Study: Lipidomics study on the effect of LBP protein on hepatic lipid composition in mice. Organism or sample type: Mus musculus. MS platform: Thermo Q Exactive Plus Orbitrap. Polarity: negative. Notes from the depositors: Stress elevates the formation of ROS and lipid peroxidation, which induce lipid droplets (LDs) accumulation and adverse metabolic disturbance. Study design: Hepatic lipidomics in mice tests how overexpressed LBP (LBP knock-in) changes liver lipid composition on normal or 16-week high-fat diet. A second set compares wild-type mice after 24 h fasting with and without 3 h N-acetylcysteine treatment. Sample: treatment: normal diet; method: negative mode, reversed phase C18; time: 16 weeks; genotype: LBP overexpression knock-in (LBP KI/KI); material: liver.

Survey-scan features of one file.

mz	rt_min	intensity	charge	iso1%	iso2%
600.777	1.14	3.0e5	-	-	-
616.751	1.14	2.4e5	-	-	-
584.803	1.14	2.2e5	-	-	-
408.893	1.14	2.2e5	-	-	-
392.920	1.14	1.9e5	-	-	-
560.842	1.14	1.9e5	-	-	-
476.881	1.14	1.9e5	-	-	-
340.906	1.14	1.6e5	-	-	-
644.803	1.14	1.6e5	-	-	-
686.736	1.14	1.6e5	-	-	-
548.763	1.14	1.4e5	-	-	-
534.788	1.14	1.3e5	-	-	-
700.712	1.14	1.2e5	-	-	-
366.865	1.14	1.0e5	-	-	-
508.829	1.14	1.0e5	-	-	-
660.777	1.14	9.7e4	-	-	-
752.725	1.14	9.5e4	-	-	-
712.789	1.14	9.0e4	-	-	-
376.946	1.14	8.8e4	-	-	-
674.709	1.14	7.6e4	-	-	-
410.892	1.14	7.5e4	-	-	-
646.802	1.14	7.1e4	-	-	-
836.685	1.14	7.1e4	-	-	-
796.750	1.14	6.8e4	-	-	-
494.853	1.14	5.0e4	-	-	-
536.880	1.14	4.7e4	-	-	-
374.242	1.17	2.9e5	1	28	-
324.932	1.17	2.2e5	-	-	-
371.205	1.17	2.2e5	-	-	-
684.737	1.17	1.8e5	-	-	-
464.802	1.17	1.7e5	-	-	-
768.699	1.17	1.2e5	-	-	-
618.749	1.17	8.4e4	-	-	-
670.763	1.17	7.3e4	-	-	-
606.723	1.17	5.9e4	-	-	-
696.815	1.17	4.9e4	-	-	-
468.893	1.17	4.4e4	-	-	-
516.815	1.19	3.7e5	-	-	-
296.880	1.19	3.3e5	-	-	-
668.764	1.19	1.5e5	-	-	-
